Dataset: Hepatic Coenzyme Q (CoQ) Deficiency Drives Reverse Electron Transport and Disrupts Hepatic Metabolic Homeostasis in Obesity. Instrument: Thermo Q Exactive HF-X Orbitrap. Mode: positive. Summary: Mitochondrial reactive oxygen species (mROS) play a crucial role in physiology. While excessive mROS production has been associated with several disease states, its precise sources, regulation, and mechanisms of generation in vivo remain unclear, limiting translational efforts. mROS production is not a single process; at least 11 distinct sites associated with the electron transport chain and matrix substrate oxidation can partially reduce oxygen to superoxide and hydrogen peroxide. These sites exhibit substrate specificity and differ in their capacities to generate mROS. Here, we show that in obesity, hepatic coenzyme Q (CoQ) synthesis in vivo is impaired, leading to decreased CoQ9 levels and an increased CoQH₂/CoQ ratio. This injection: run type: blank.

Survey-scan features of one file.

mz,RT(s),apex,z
302.197,761,1.1e4,-
262.192,761,1.1e4,-
384.872,761,8.7e3,-
166.134,761,8.7e3,-
187.058,762,2.8e4,-
172.944,762,2.7e4,-
223.116,762,1.4e4,-
147.992,762,1.4e4,-
94.066,762,1.3e4,-
145.097,762,1.3e4,-
384.978,762,1.2e4,-
395.196,762,1.2e4,-
516.816,762,1.1e4,-
75.056,762,1.0e4,-
130.106,762,9.3e3,-
338.968,763,2.3e4,-
255.981,763,2.3e4,-
302.869,763,2.2e4,-
298.937,763,1.5e4,-
188.092,763,1.5e4,-
152.127,763,1.2e4,-
358.202,763,1.1e4,-
260.907,763,9.2e3,-
104.960,765,2.9e4,-
241.156,765,2.1e4,-
263.985,765,1.6e4,-
72.082,765,1.5e4,-
266.106,765,1.5e4,-
183.025,765,1.5e4,-
150.113,765,1.3e4,-
70.066,765,1.3e4,-
187.945,765,1.1e4,-
460.964,765,1.0e4,-
386.890,766,3.2e4,-
147.978,766,2.9e4,-
378.961,766,1.9e4,-
450.844,766,1.4e4,-
130.098,766,1.4e4,-
434.813,766,1.3e4,-
146.948,766,1.3e4,-
120.983,766,1.2e4,-
125.026,766,9.5e3,-
106.958,767,1.6e4,-
101.060,767,1.4e4,-
420.971,767,1.4e4,-
247.004,767,1.3e4,-
182.026,767,1.3e4,-
141.066,767,1.2e4,-
277.201,767,1.2e4,-
206.166,767,1.0e4,-
185.081,769,1.6e4,-
147.013,769,1.4e4,-
520.333,769,1.2e4,-
170.081,769,1.1e4,-
233.175,769,1.0e4,-
158.081,769,9.2e3,-
115.087,770,2.5e4,-
120.012,770,1.8e4,-
155.082,770,1.1e4,-
90.056,770,1.1e4,-
96.045,770,9.3e3,-
123.081,770,8.2e3,-
402.922,772,2.0e4,-
310.132,772,1.2e4,-
189.058,772,1.0e4,-
144.919,772,1.0e4,-
364.142,772,8.4e3,-
194.103,773,2.0e4,-
195.173,773,1.7e4,-
226.180,773,1.6e4,-
156.102,773,1.0e4,-
145.046,773,9.4e3,-
153.101,775,1.6e4,-
146.081,775,1.4e4,-
98.061,775,1.3e4,-
200.201,775,1.1e4,-
190.108,775,1.1e4,-
222.079,775,1.1e4,-
403.151,775,9.6e3,-
148.096,775,9.2e3,-
255.182,776,1.6e4,-
182.081,776,1.3e4,-
401.174,776,1.2e4,-
113.071,776,1.1e4,-
172.133,776,1.1e4,-
151.087,776,1.1e4,-
143.082,776,1.1e4,-
117.091,776,1.1e4,-
142.939,778,1.9e4,-
325.144,778,1.1e4,-
224.128,779,1.3e4,-
85.052,779,9.5e3,-
278.903,780,1.5e4,-
184.889,780,1.4e4,-
252.144,780,1.3e4,-
154.086,780,1.1e4,-
282.052,783,1.4e4,-
275.095,783,1.3e4,-
222.074,783,1.3e4,-
142.087,783,1.0e4,-
